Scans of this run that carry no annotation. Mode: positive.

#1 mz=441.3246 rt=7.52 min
strong (>30%): 142.117 142.940 151.096 224.104 288.920 356.205 399.195 438.787 439.266 441.322

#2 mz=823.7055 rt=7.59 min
strong (>30%): 821.499
medium (5-30%): 226.957 313.271 351.224 441.220 497.304 498.314 819.482 820.489 821.428

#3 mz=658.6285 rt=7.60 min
strong (>30%): 167.141 210.905 251.193 315.167 515.683 535.315 641.477 655.416 656.362 656.417

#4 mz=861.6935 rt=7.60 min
strong (>30%): 113.064 157.063 218.200 226.952 441.215 551.278 660.375 725.442 782.744 859.482

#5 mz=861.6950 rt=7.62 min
strong (>30%): 226.952 441.227 606.895 683.468 859.482
medium (5-30%): 190.122 546.814 549.073 571.688 794.362

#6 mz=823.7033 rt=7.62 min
strong (>30%): 497.307 821.501
medium (5-30%): 127.053 230.945 313.265 567.278 759.355 760.759 760.825 819.476

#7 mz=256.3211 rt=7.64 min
strong (>30%): 102.092 107.084 127.967 144.136 213.921 214.919 218.106 233.075 246.275 247.125

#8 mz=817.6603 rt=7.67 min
strong (>30%): 221.126 226.956 313.272 347.181 410.222 412.227 414.291 497.298 498.310 548.858

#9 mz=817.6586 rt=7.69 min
strong (>30%): 313.273 314.272 347.182 483.349 497.306 498.305 565.252 620.416 806.006 815.527

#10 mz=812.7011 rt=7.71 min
strong (>30%): 149.059 153.062 197.116 239.238 273.169 277.220 339.186 583.928 631.437 635.461

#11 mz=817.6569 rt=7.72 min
strong (>30%): 150.063 209.172 291.154 313.270 497.299 498.310 617.456 635.479 814.491 815.510

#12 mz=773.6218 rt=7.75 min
strong (>30%): 113.063 158.960 226.955 227.186 323.289 351.221 485.249 536.860 613.384 771.451

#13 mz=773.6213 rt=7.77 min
strong (>30%): 98.029 150.056 226.951 287.195 313.267 498.904 673.355 687.511 769.492 771.474

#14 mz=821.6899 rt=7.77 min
strong (>30%): 147.073 347.181 497.308 651.411 818.477 819.479
medium (5-30%): 262.985 468.262 491.264 565.255

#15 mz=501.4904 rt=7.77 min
strong (>30%): 226.949 227.198 230.081 245.071 314.183 348.151 438.191 485.355 494.402 498.765

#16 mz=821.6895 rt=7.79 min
strong (>30%): 817.480 818.476 819.485
medium (5-30%): 313.271 427.132 485.259 497.303 621.230 691.441 819.417

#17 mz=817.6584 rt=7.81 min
strong (>30%): 125.135 209.143 239.234 275.132 313.274 345.167 347.178 451.369 497.308 498.317

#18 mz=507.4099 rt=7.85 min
strong (>30%): 427.336 428.342 505.352
medium (5-30%): 141.059 199.091 427.260 433.204 447.055 478.259 491.368

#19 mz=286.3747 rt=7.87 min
strong (>30%): 111.116 203.132 220.934 248.009 268.294 268.337 270.107 284.290
medium (5-30%): 284.334

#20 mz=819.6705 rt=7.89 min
strong (>30%): 313.277 817.468
medium (5-30%): 158.962 225.133 228.147 314.277 349.203 497.309 638.455 666.317

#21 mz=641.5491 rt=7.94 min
strong (>30%): 142.055 186.121 189.163 243.116 274.154 369.105 422.305 490.185 545.484 573.300

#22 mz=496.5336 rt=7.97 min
strong (>30%): 177.113 226.946 285.282 394.336 456.298 479.396 480.395 494.565
medium (5-30%): 283.172 479.342

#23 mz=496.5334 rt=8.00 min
strong (>30%): 479.388 494.563
medium (5-30%): 226.954 285.278 316.101 394.322 395.334 411.178 456.296 480.401

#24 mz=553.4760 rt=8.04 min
strong (>30%): 284.168 311.318 471.359 485.253 509.407 509.991 550.329 550.389 551.360 551.509

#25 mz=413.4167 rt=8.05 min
strong (>30%): 120.096 159.007 183.046 203.177 251.007 259.127 270.145 283.155 402.288 411.359

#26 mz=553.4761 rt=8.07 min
strong (>30%): 90.979 163.144 186.080 243.078 363.309 427.214 429.677 472.314 487.818 550.378

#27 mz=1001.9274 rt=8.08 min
strong (>30%): 155.070 237.029 267.181 281.110 307.151 431.193 562.070 610.867 613.235 972.696

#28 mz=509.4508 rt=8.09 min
strong (>30%): 371.152 427.331 500.331 500.829
medium (5-30%): 303.947 485.362 485.834 494.833 499.766 507.324

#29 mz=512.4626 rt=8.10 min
strong (>30%): 509.334 509.835
medium (5-30%): 222.116 270.244 430.297 486.321 500.331 501.833 510.337 510.840

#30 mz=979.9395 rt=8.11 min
strong (>30%): 226.957 238.251 256.262 362.300 463.379 961.702 962.704 975.564 976.578 976.633

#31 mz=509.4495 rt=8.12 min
strong (>30%): 327.276 366.735 427.340 459.814 486.325 494.320 494.357 500.328 501.824 507.333

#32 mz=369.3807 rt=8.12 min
strong (>30%): 106.085 172.118 243.284 311.094 311.296 327.227 345.239 347.239
medium (5-30%): 143.092 261.069

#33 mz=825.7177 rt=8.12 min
strong (>30%): 157.104 226.954 349.201 497.310 600.413 657.339 821.509 822.497 823.464 823.512

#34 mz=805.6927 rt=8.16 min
strong (>30%): 497.307 549.275 803.491
medium (5-30%): 123.116 226.951 313.272 331.183 498.319 642.453 643.454

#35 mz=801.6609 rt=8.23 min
strong (>30%): 185.048 195.088 313.267 314.288 343.164 497.212 497.308 549.259 633.617 642.479

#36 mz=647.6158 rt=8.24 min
strong (>30%): 124.080 175.107 226.947 311.157 399.258 413.235 463.304 638.410 644.416 645.416

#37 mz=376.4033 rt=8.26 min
strong (>30%): 107.094 123.122 155.090 206.104 217.883 226.946 282.103 318.750 330.202 374.214

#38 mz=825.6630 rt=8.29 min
strong (>30%): 738.428 779.431 780.436 821.500 822.501 823.458 823.513
medium (5-30%): 497.310 647.495 808.475

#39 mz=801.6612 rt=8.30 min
strong (>30%): 107.049 160.129 294.096 303.119 325.037 379.213 422.816 433.050 497.243 762.320

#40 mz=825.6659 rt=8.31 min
strong (>30%): 491.265 779.432 780.435 807.469 821.494 822.502 823.513
medium (5-30%): 492.268 615.309 823.460

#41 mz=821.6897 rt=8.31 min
strong (>30%): 491.256 779.432
medium (5-30%): 193.124 313.271 497.298 543.294 697.388 765.429 780.436 819.483

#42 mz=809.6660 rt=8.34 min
strong (>30%): 313.271 491.267 492.254 553.260 697.561 774.477 805.502 806.513 807.475 807.521

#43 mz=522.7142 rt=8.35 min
strong (>30%): 233.191 268.148 280.770 304.971 305.135 313.277 317.898 325.084 369.174 444.282

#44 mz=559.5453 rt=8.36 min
strong (>30%): 149.058 202.124 251.178 257.155 333.193 415.305 465.346 542.403 556.837 557.381

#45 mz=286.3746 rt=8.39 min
strong (>30%): 103.070 220.938 250.935 266.200 284.293 284.333
medium (5-30%): 123.114 148.833 185.948 210.071

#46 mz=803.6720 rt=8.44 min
strong (>30%): 226.950 315.102 329.165 371.177 497.306 569.326 611.394 612.369 788.459 801.483

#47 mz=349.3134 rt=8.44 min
strong (>30%): 131.002 264.923 288.749 289.213 308.223 315.763 337.127 347.178

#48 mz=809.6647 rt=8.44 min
strong (>30%): 805.505 806.498 807.464 807.581
medium (5-30%): 351.196 435.331 491.269 506.127 507.255 543.286

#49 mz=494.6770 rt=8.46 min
strong (>30%): 44.977 105.067 106.071 146.100 172.118 193.036 206.147 242.286 287.203 487.257

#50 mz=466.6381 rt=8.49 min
strong (>30%): 214.137 258.193 358.667 361.072 368.182 408.412 415.168 441.682 444.266 449.246

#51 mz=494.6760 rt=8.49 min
strong (>30%): 91.054 162.124 207.148 230.060 356.932 381.784 437.781 450.453 474.793 491.443

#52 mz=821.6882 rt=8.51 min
strong (>30%): 491.258 563.279 618.335 819.479
medium (5-30%): 369.152 497.305 617.332 650.324 699.373 807.462

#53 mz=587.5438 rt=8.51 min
strong (>30%): 137.042 175.117 254.132 381.165 413.729 435.285 524.301 554.914 574.447 584.877

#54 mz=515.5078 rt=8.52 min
strong (>30%): 259.044 278.143 308.890 470.897 471.247 474.787 503.877 506.372 513.427 513.847

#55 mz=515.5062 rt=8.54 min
strong (>30%): 141.142 187.146 188.059 188.108 215.038 243.147 336.097 386.237 508.758 512.319

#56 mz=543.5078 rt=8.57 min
strong (>30%): 173.091 273.191 285.042 289.782 426.233 498.990 529.359 540.346 540.751 541.413

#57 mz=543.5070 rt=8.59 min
strong (>30%): 100.111 142.937 146.090 158.960 259.168 368.182 498.492 510.169 540.384 541.378

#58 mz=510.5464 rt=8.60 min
strong (>30%): 106.079 493.413 508.578
medium (5-30%): 210.938 305.908 373.262 465.375 466.281 508.324 508.364

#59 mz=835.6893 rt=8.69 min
strong (>30%): 136.081 313.275 363.212 497.310 569.325 617.928 628.857 702.869 814.383 833.487

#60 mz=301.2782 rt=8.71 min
strong (>30%): 96.089 117.095 140.148 257.248 258.248 258.318 259.251 266.217 272.225 295.330

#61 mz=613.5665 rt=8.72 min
strong (>30%): 175.086 178.135 205.106 210.037 229.035 260.238 314.269 356.271 450.188 532.716

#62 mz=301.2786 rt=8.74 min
strong (>30%): 235.132 240.241 257.249 258.251
medium (5-30%): 107.082 184.099 190.150 216.035 259.251 276.262

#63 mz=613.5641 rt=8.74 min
strong (>30%): 132.059 262.152 299.146 304.206 355.341 469.264 476.265 483.247 584.240 611.418

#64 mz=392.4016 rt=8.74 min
strong (>30%): 139.077 163.066 167.032 168.054 185.140 331.221 349.186 375.331 382.244 390.258

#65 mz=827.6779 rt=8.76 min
strong (>30%): 781.445 782.447 824.522 825.477
medium (5-30%): 493.277 494.277 619.304 685.350 809.484 823.515

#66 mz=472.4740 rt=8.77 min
strong (>30%): 128.065 145.098 196.099 200.952 300.289 304.306 329.246 408.240 417.251 420.395

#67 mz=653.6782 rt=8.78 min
strong (>30%): 142.940 195.021 310.846 368.197 453.356 519.125 552.774 584.344 584.401 652.064

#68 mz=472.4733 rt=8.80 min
strong (>30%): 175.133 205.031 219.193 284.149 384.284 428.207 437.294 444.787 469.311 470.816

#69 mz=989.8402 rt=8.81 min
strong (>30%): 213.126 226.952 260.177 271.126 430.905 719.335 852.482 876.759 968.164 986.628

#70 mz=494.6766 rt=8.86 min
strong (>30%): 123.123 133.079 145.046 226.948 242.280 260.160 270.317 386.213 424.255 431.166

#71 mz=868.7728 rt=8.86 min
strong (>30%): 133.085 158.966 226.948 495.297 655.814 728.181 783.170 796.727 865.359 865.619

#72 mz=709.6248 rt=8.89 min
strong (>30%): 156.034 224.058 226.949 299.197 313.271 532.060 667.412 706.492 707.450 707.501

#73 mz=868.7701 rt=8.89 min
strong (>30%): 111.045 256.964 294.937 390.839 547.366 805.499 809.497 833.555 850.468 866.619

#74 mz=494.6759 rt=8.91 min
strong (>30%): 123.116 125.943 214.248 270.311 271.060 298.103 400.131 423.260 491.775 492.294

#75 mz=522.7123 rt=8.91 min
strong (>30%): 134.102 191.079 207.120 255.229 285.227 298.351 313.265 416.033 480.299 520.426

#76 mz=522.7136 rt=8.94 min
strong (>30%): 127.145 137.047 202.894 253.131 256.167 264.198 268.322 270.314 379.203 482.875

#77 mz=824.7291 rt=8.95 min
strong (>30%): 467.181 493.277 495.298 699.368 701.383 702.378 741.420 821.509 821.597 822.519

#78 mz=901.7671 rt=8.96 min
strong (>30%): 248.145 263.161 367.358 369.333 430.905 598.247 627.374 659.546 673.964 853.417

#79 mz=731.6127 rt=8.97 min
strong (>30%): 157.102 218.075 249.102 272.156 400.832 455.282 525.160 565.830 653.413 729.326

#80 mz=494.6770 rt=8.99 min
strong (>30%): 133.085 226.949 235.126 242.285 288.921 335.180 347.147 464.736 479.353 492.547

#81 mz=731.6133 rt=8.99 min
strong (>30%): 109.104 135.113 187.095 199.098 226.948 271.150 303.197 335.257 477.847 728.498

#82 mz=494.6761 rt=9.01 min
strong (>30%): 226.949 231.155 242.282 270.975 316.245 381.301 413.714 489.373 492.552 492.765

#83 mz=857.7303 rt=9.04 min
strong (>30%): 255.114 313.268 337.182 387.200 547.198 633.844 766.404 853.523 854.509 855.503

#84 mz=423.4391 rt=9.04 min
strong (>30%): 148.038 158.978 245.082 249.020 297.214 331.716 383.703 391.173 415.237 421.219

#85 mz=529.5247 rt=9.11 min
strong (>30%): 125.043 169.072 181.192 215.147 292.132 351.163 369.696 491.917 526.183 527.951

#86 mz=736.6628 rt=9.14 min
strong (>30%): 158.963 226.957 303.262 481.280 573.333 647.175 704.862 732.453 733.459 733.542

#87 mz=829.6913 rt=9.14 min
strong (>30%): 687.378 727.405 741.416 742.415 827.488
medium (5-30%): 551.295 578.300 592.318 661.349 796.520

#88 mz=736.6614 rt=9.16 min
strong (>30%): 136.123 226.971 251.087 298.271 559.433 584.167 668.348 729.170 733.546 734.545

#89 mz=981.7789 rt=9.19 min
strong (>30%): 226.949 404.909 405.130 412.958 679.389 706.364 711.105 721.448 819.498 820.506

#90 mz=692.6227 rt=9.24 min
strong (>30%): 123.939 151.067 267.155 288.943 317.190 385.232 418.239 424.911 509.742 689.416

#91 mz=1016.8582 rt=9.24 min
strong (>30%): 167.139 216.137 226.949 291.200 451.206 634.887 790.159 827.520 828.509 860.606

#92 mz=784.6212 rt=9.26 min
strong (>30%): 579.349 580.353
medium (5-30%): 226.949 313.270 314.278 586.449 588.458 601.472 603.460 781.518

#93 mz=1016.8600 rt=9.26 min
strong (>30%): 135.078 216.137 226.953 229.120 342.149 407.280 470.226 766.505 801.502 968.344

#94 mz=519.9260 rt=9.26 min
strong (>30%): 142.936 214.187 236.899 321.204 435.225 468.269 487.289 517.374 518.306 518.342

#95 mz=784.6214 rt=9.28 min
strong (>30%): 313.271 579.348 580.358 603.464 781.516
medium (5-30%): 189.158 291.199 581.338 585.451 782.496

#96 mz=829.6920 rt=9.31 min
strong (>30%): 226.948 495.288 623.377 624.380 701.404 702.388 783.462 784.465 785.460 827.505

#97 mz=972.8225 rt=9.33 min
strong (>30%): 216.139 218.132 226.947 227.958 783.491 784.487 968.629 968.666 969.574 970.582

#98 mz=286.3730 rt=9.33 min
strong (>30%): 193.120 204.158 275.918 284.286

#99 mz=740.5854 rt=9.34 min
strong (>30%): 535.321 536.331
medium (5-30%): 229.217 412.235 525.298 537.332 548.285 566.897 651.614 738.406

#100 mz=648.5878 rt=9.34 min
strong (>30%): 228.109 293.116 314.270 391.221 442.872 530.460 547.712 614.448 635.445 645.451

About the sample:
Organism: Cyanobacteria
Mass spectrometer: maXis
Preparation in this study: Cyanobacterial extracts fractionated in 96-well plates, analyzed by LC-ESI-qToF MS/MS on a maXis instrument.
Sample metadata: method: LC-ESI-qToF MS/MS, maXis
Study: Cyanobacteria
